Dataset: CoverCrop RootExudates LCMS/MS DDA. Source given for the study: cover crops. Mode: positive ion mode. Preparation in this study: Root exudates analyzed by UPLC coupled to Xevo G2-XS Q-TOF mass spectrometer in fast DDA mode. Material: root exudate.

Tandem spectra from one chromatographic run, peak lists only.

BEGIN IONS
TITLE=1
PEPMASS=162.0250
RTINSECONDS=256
65.0368 100
65.0420 80
68.0620 11
75.0241 42
77.0437 13
79.0522 7
93.0327 11
105.0665 11
106.0701 11
115.0650 8
118.0705 11
121.0266 61
121.0345 26
131.0745 7
132.0908 12
146.0938 12
147.0699 18
147.0783 18
END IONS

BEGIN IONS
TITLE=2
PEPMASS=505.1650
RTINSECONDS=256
135.0504 8
149.0240 8
161.1376 8
179.0338 8
180.1484 7
213.1969 6
273.0948 100
274.1143 15
313.1237 7
331.1374 15
401.1493 10
409.8378 6
447.1413 16
447.1636 7
448.1598 10
459.1400 8
460.0611 8
488.2351 7
END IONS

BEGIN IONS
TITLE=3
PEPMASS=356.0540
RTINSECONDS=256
89.0276 7
109.1023 7
114.0921 11
121.0307 24
133.0917 7
149.0238 87
150.0261 7
160.9766 10
167.9964 7
204.9821 100
205.9834 7
207.0665 9
237.1158 11
241.0828 12
275.1498 12
309.1761 20
352.9906 13
353.0029 13
END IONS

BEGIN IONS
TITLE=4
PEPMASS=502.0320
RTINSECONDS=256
149.0235 22
207.0683 4
220.9553 4
226.0038 7
226.0137 4
242.0080 13
251.9875 10
270.0030 6
279.9754 4
279.9893 5
295.9783 7
313.9834 6
323.9758 7
341.9845 18
357.0151 6
357.0326 4
385.9714 100
386.9707 10
END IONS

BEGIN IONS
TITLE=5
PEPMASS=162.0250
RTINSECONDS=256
65.0398 100
66.0389 6
75.0195 15
89.0389 5
91.0502 4
93.0323 23
96.0460 4
103.0558 7
106.0680 4
108.0609 5
115.0607 8
116.0597 7
117.0695 8
118.0799 5
121.0261 17
121.0311 31
143.0744 4
145.0877 5
END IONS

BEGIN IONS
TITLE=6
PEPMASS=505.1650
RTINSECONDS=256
157.0571 8
179.0318 31
179.1107 6
207.0653 10
215.0573 6
229.0443 5
255.0855 11
273.0960 100
274.1000 7
331.1324 7
389.1103 7
389.1754 6
401.1401 8
422.0664 7
447.1414 10
447.1568 6
488.2186 4
488.2647 5
END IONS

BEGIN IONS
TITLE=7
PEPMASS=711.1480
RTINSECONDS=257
352.9962 8
371.0037 4
411.0468 3
429.0503 100
430.0362 3
430.0564 17
487.0894 13
487.1095 4
488.0869 3
488.1016 3
600.2638 3
END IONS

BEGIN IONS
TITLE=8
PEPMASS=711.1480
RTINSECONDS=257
204.9748 4
353.0008 7
371.0165 4
411.0291 3
429.0499 100
429.0803 2
430.0548 16
455.3226 2
487.0876 24
488.0872 2
488.1122 3
END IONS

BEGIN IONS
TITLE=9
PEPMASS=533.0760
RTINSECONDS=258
204.9818 54
205.9785 2
205.9941 3
222.9931 3
232.9724 9
232.9874 4
263.0150 3
263.0258 4
285.0755 18
309.0286 25
352.9972 54
353.9897 3
354.0045 6
371.0085 6
411.0400 12
412.0413 3
429.0495 100
430.0547 14
END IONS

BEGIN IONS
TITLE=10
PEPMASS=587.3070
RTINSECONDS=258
89.0575 19
89.0632 61
99.0446 34
111.0443 13
125.0623 13
129.0564 11
133.0871 100
155.0679 19
155.0761 8
173.0777 11
177.1145 19
207.0650 14
319.0664 12
320.0775 12
363.0444 9
363.0616 13
495.2581 8
569.2559 8
END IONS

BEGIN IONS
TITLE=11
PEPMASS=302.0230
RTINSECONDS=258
117.0698 10
121.0278 14
130.9624 11
148.9687 44
149.0229 27
149.0366 24
160.9976 16
175.9681 12
176.9650 100
186.1263 10
204.9829 27
217.9953 10
220.1322 16
220.9530 93
232.1230 18
256.1699 11
258.1308 11
266.1946 13
END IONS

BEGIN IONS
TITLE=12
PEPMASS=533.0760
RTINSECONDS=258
204.9818 65
205.9861 5
232.9770 9
263.0179 5
263.0271 5
285.0768 15
286.0824 2
309.0303 22
310.0283 3
352.9972 63
353.9996 5
354.0124 3
357.0258 2
371.0102 10
411.0390 10
412.0446 3
429.0494 100
430.0545 15
END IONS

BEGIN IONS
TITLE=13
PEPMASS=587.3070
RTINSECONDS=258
89.0588 67
99.0438 34
131.0757 31
133.0850 73
133.0923 39
149.0256 33
155.0727 100
177.1095 51
207.0657 52
247.0469 23
248.0576 47
261.0308 25
287.1655 24
293.0674 23
319.0656 36
363.0551 89
455.0985 22
528.2850 23
END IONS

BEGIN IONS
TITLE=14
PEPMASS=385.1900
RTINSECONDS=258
98.0608 27
145.0911 26
149.0167 29
149.0273 36
151.0762 30
160.9816 100
160.9917 27
166.1271 28
196.1124 22
204.9799 35
207.1608 23
215.0531 29
224.0740 27
247.1756 31
269.0360 76
269.0531 29
295.0581 64
368.0674 38
END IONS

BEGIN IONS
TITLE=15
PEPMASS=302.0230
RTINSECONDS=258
130.9562 14
135.0922 11
148.9631 10
148.9702 25
149.0248 44
160.0389 10
175.9651 9
176.9619 52
176.9721 19
202.1328 13
204.9873 27
205.9947 19
217.9984 13
220.1332 21
220.9516 100
221.0929 11
284.1589 17
285.2076 11
END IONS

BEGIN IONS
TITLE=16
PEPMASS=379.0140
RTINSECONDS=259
110.0649 8
149.0193 16
149.0282 27
167.0878 39
179.0777 14
207.0690 19
211.0730 56
211.0875 17
229.0854 100
285.0760 7
287.1237 11
287.1396 10
321.0973 12
335.2688 9
336.1490 9
339.1349 6
361.1717 6
362.1900 10
END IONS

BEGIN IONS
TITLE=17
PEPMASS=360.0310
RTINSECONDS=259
110.9778 6
121.0286 15
121.0364 6
149.0238 100
150.0285 12
154.9676 6
167.1341 4
172.9736 5
184.1285 5
185.1391 7
204.9820 70
207.0691 13
215.0050 6
220.9494 9
220.9587 15
258.9903 8
263.0249 8
317.0400 5
END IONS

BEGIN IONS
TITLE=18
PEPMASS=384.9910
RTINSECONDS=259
83.0916 45
149.0304 98
160.9758 69
160.9845 85
160.9922 66
170.0860 49
185.1045 49
187.1588 59
204.9823 51
206.1476 46
269.0310 49
269.0416 82
269.0514 100
295.0541 43
304.1393 70
343.1400 56
367.0407 48
367.1680 53
END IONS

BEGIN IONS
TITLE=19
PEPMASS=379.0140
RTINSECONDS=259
112.1094 9
129.0555 10
149.0213 18
149.0305 19
167.0924 15
207.0654 11
211.0728 17
211.0800 59
211.1250 8
215.0549 8
229.0894 100
235.0922 9
280.1547 9
287.1285 20
321.0955 19
361.1499 8
361.1621 8
362.2333 9
END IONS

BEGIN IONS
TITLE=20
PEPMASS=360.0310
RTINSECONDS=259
98.0962 13
110.9762 13
121.0308 10
123.0825 16
149.0213 100
149.0305 62
184.1297 11
185.1384 11
196.1314 10
204.9820 75
220.9503 25
227.0242 12
231.0216 11
263.0244 14
319.0416 14
342.1734 11
342.1852 11
342.2555 11
END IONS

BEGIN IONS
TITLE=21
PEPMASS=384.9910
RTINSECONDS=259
112.1145 25
126.0946 22
143.0669 28
159.1202 35
160.9842 49
179.1107 18
182.1239 18
195.0953 18
204.9742 28
210.9963 30
237.0615 24
269.0368 51
295.0653 100
304.1123 18
311.1736 18
340.2151 21
345.1422 23
367.2079 32
END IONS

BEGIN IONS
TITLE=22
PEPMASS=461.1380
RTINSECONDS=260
149.0262 11
155.0755 10
171.0690 9
174.1454 7
179.0343 26
180.0360 15
195.9838 9
207.0741 7
215.0586 10
229.0684 100
269.0984 57
269.1198 7
287.1071 20
287.1164 22
357.0197 20
357.1175 31
357.1278 11
403.1100 16
END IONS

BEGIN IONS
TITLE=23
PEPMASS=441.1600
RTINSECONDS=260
100.1101 4
100.1156 3
145.1030 3
149.0233 12
189.0565 7
207.0654 61
208.0666 3
208.1799 2
211.1197 3
215.0548 3
265.1073 100
266.1133 16
END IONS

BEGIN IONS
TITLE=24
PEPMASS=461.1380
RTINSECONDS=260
157.0487 13
171.0658 18
179.0239 19
179.0378 71
229.0636 71
229.0740 62
230.0700 25
230.0811 14
237.0985 19
269.1024 100
287.1101 43
288.1187 21
313.1189 13
357.0193 62
357.1146 81
380.1800 15
403.1242 16
404.1305 14
END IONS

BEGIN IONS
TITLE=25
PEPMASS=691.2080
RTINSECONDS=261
226.1203 2
255.1235 3
285.1632 2
285.2116 2
319.0933 3
319.1257 3
346.1060 3
399.1777 4
438.2123 4
480.6695 3
529.2750 3
558.9636 3
595.8160 2
611.3431 2
615.0625 4
615.1251 2
647.4371 2
691.2183 100
END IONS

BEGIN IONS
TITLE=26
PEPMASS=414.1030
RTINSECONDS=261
114.0919 16
149.0232 60
154.9615 11
167.0330 18
176.0343 11
178.0547 18
190.0197 12
197.0824 11
204.9818 61
222.0399 20
250.0373 100
278.0281 59
278.0391 13
296.0338 21
296.0469 27
378.1311 13
378.3145 11
379.0306 13
END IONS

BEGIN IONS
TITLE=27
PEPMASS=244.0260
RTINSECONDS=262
78.0335 7
91.0579 7
122.0241 7
128.0621 8
147.1265 8
154.0668 75
155.0678 11
156.0768 32
156.0872 37
160.1163 8
163.0215 7
172.0718 9
173.0775 7
199.0630 7
200.0742 100
201.0728 7
201.0870 19
226.0604 10
END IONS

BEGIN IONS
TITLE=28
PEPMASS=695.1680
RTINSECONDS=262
337.0206 8
338.0173 3
355.0324 18
356.0344 4
413.0720 100
414.0765 27
END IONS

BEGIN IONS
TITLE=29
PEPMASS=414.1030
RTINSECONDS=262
100.1154 29
110.9738 12
114.0922 15
149.0238 65
154.9654 18
167.0352 30
204.9741 21
204.9845 55
250.0364 100
263.0201 27
265.2334 25
278.0298 48
296.0426 25
378.1223 13
378.3179 18
379.0337 14
396.2185 19
396.3214 34
END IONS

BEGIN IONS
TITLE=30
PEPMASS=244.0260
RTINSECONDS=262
94.0311 3
103.0548 11
122.0267 8
127.0554 6
128.0642 9
129.0693 3
146.0945 3
153.0618 3
154.0675 64
155.0682 7
155.0738 4
156.0807 48
157.0866 6
170.1046 3
172.0777 19
200.0709 100
201.0722 6
201.0862 3
END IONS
